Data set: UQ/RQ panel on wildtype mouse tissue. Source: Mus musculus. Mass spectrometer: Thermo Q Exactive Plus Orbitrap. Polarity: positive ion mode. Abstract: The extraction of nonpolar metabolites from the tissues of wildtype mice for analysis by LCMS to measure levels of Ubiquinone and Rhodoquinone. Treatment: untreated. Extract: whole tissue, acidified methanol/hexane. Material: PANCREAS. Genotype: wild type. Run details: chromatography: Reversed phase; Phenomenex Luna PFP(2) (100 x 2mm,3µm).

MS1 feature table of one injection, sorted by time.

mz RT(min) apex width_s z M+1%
947.504 0.76 2.5e4 3 - -
872.555 0.76 2.0e4 1 1 66
815.667 0.76 1.8e4 1 - -
831.553 0.76 3.8e4 2 - -
815.541 0.76 3.6e4 10 - -
882.492 0.76 1.8e4 4 - -
956.502 0.76 1.7e4 3 - -
775.552 0.77 1.8e4 1 - -
842.686 0.77 2.6e4 1 - -
931.534 0.77 1.8e4 1 - -
916.530 0.77 4.2e4 6 - -
883.520 0.78 1.6e4 1 - -
874.514 0.78 3.4e4 1 - -
917.517 0.78 2.0e4 2 - -
878.558 0.78 2.0e4 1 - -
757.560 0.79 2.7e4 7 - -
835.622 0.79 2.7e4 1 - -
704.583 0.79 2.7e4 1 - -
842.662 0.79 2.6e4 3 - -
878.569 0.79 1.7e4 3 1 67
827.562 0.79 2.0e4 1 - -
862.524 0.79 2.0e4 1 - -
773.528 0.79 1.9e4 2 - -
890.583 0.79 1.9e4 2 - -
868.479 0.80 2.4e4 2 - -
718.278 0.80 1.8e4 7 - -
912.557 0.80 1.7e4 5 - -
876.554 0.80 3.4e4 18 - -
775.546 0.80 2.8e4 2 - -
832.597 0.80 2.7e4 5 - -
884.518 0.80 2.9e4 7 - -
729.548 0.80 2.4e4 2 - -
798.532 0.81 3.2e4 2 - -
931.518 0.81 2.9e4 4 1 54
821.543 0.81 1.8e4 2 - -
861.522 0.81 1.7e4 1 - -
903.566 0.81 1.7e4 1 - -
850.473 0.81 1.7e4 2 - -
881.587 0.81 1.9e4 2 - -
826.554 0.81 1.8e4 8 - -
773.596 0.81 1.7e4 3 - -
829.533 0.81 1.6e4 2 - -
820.566 0.81 3.2e4 1 - -
864.558 0.82 2.6e4 2 - -
942.486 0.82 2.8e4 27 - -
856.511 0.82 1.6e4 1 - -
848.476 0.83 1.6e4 2 - -
688.527 0.83 2.8e4 17 - -
903.591 0.83 2.1e4 2 - -
815.694 0.84 2.3e4 2 - -
779.566 0.84 2.1e4 6 - -
835.601 0.84 2.7e4 1 - -
820.563 0.85 3.0e4 4 - -
874.530 0.85 3.2e4 3 - -
775.542 0.85 2.5e4 3 - -
878.568 0.85 1.9e4 9 - -
839.536 0.86 4.1e4 17 - -
881.589 0.86 1.8e4 2 - -
866.507 0.86 1.7e4 1 - -
868.488 0.87 2.6e4 3 - -
903.572 0.87 2.4e4 7 - -
856.520 0.88 2.2e4 4 - -
815.693 0.88 2.0e4 2 - -
820.579 0.88 2.6e4 3 - -
775.523 0.88 3.0e4 2 - -
768.846 0.89 3.5e4 63 1 43
884.525 0.89 3.2e4 12 - -
704.578 0.89 2.6e4 5 - -
798.556 0.89 3.5e4 3 - -
755.550 0.89 2.6e4 26 - -
601.336 0.89 1.7e4 7 - -
864.563 0.89 2.9e4 4 - -
857.524 0.89 1.8e4 4 - -
874.513 0.90 3.0e4 3 - -
835.599 0.90 2.6e4 3 - -
907.609 0.90 2.4e4 2 - -
835.622 0.90 3.0e4 5 - -
882.494 0.91 1.9e4 8 - -
877.553 0.91 1.8e4 7 - -
815.674 0.91 2.2e4 8 - -
943.482 0.91 1.7e4 1 - -
866.508 0.91 1.6e4 2 - -
928.582 0.92 1.7e4 3 - -
864.558 0.92 2.4e4 2 - -
775.541 0.92 2.6e4 2 - -
875.514 0.92 2.2e4 17 - -
820.563 0.93 2.3e4 2 - -
765.518 0.93 3.3e4 9 - -
912.560 0.93 1.8e4 18 - -
774.527 0.93 4.5e4 22 - -
704.572 0.93 2.9e4 4 - -
907.589 0.93 2.1e4 2 - -
828.534 0.94 2.9e4 18 - -
764.613 0.94 3.3e4 1 - -
866.503 0.94 1.7e4 1 1 74
931.527 0.95 2.0e4 7 - -
854.565 0.95 1.7e4 4 - -
815.543 0.95 2.6e4 6 - -
890.596 0.95 2.5e4 10 - -
842.663 0.95 2.5e4 21 - -
872.555 0.95 1.5e4 2 - -
868.471 0.95 2.8e4 2 - -
907.611 0.95 2.1e4 1 - -
815.676 0.96 2.5e4 1 - -
866.512 0.96 1.6e4 1 - -
820.577 0.96 2.7e4 2 - -
943.489 0.96 1.6e4 3 - -
856.517 0.97 2.6e4 4 - -
903.587 0.97 2.4e4 1 - -
831.560 0.97 3.2e4 41 - -
764.612 0.97 2.6e4 4 - -
854.578 0.97 2.0e4 2 - -
759.280 0.97 2.0e4 1 - -
773.598 0.97 1.8e4 4 - -
874.519 0.97 3.2e4 2 - -
862.535 0.97 2.3e4 9 - -
708.512 0.97 2.0e4 1 - -
869.495 0.97 1.6e4 12 - -
820.565 0.97 2.6e4 1 - -
704.577 0.97 2.3e4 2 - -
706.534 0.98 3.5e4 62 - -
600.501 0.98 1.7e4 11 - -
857.527 0.98 1.7e4 20 - -
758.937 0.98 1.6e4 17 - -
861.539 0.98 2.5e4 2 - -
903.571 0.98 1.8e4 3 - -
866.496 0.98 1.7e4 2 - -
832.596 0.98 2.7e4 4 - -
853.517 0.99 2.0e4 15 - -
832.582 0.99 2.1e4 1 - -
835.622 0.99 3.0e4 4 - -
907.586 0.99 2.3e4 4 - -
757.557 1.00 3.0e4 21 - -
864.564 1.00 2.6e4 6 - -
820.576 1.00 2.8e4 5 - -
848.531 1.01 1.8e4 1 - -
828.522 1.01 2.3e4 1 - -
773.591 1.01 1.7e4 1 - -
822.474 1.01 1.6e4 1 - -
775.542 1.01 2.5e4 6 - -
844.620 1.01 2.0e4 3 - -
907.613 1.02 2.5e4 2 - -
704.579 1.02 3.0e4 1 - -
722.506 1.02 2.8e4 15 - -
689.526 1.02 1.6e4 18 - -
722.511 1.03 2.9e4 3 - -
779.567 1.03 2.3e4 12 - -
688.526 1.03 2.9e4 24 - -
815.543 1.03 2.7e4 12 - -
773.605 1.03 2.3e4 4 - -
848.478 1.04 1.7e4 1 - -
835.599 1.04 2.7e4 3 - -
714.532 1.04 1.7e4 7 - -
854.563 1.04 1.6e4 5 - -
678.480 1.04 1.6e4 4 - -
907.588 1.05 1.8e4 2 - -
927.509 1.05 1.7e4 12 - -
765.515 1.05 3.0e4 2 - -
856.525 1.05 1.9e4 1 - -
600.491 1.05 1.6e4 2 - -
868.477 1.05 3.0e4 7 - -
878.571 1.05 1.7e4 3 - -
844.613 1.05 1.9e4 5 - -
861.517 1.06 1.7e4 1 - -
856.510 1.06 2.2e4 1 - -
826.552 1.06 1.6e4 1 - -
903.570 1.06 2.1e4 15 - -
822.467 1.06 1.6e4 4 - -
644.496 1.07 2.0e4 6 - -
832.601 1.07 2.6e4 2 - -
704.577 1.07 2.5e4 1 1 29
848.537 1.08 1.8e4 1 - -
764.610 1.08 2.8e4 2 - -
843.671 1.08 1.7e4 12 - -
907.611 1.08 2.3e4 2 - -
758.937 1.08 1.6e4 12 - -
704.564 1.08 2.0e4 2 - -
600.474 1.08 1.6e4 1 - -
634.448 1.08 1.6e4 7 - -
798.532 1.09 2.8e4 2 - -
864.559 1.09 2.4e4 3 - -
704.577 1.09 2.3e4 1 - -
852.504 1.09 4.1e4 51 - -
773.584 1.09 1.8e4 2 - -
856.523 1.09 2.1e4 2 - -
899.510 1.10 1.6e4 4 - -
835.621 1.10 3.2e4 7 - -
890.597 1.10 2.0e4 1 - -
854.576 1.10 1.7e4 1 - -
866.508 1.10 1.7e4 5 - -
822.472 1.10 1.6e4 4 - -
957.527 1.10 1.7e4 11 - -
765.519 1.11 3.1e4 5 - -
848.549 1.11 2.3e4 1 - -
854.564 1.11 1.6e4 5 - -
828.520 1.11 2.8e4 1 - -
820.574 1.11 2.6e4 4 - -
759.279 1.11 1.8e4 2 - -
907.605 1.11 2.4e4 2 - -
839.534 1.12 3.6e4 5 - -
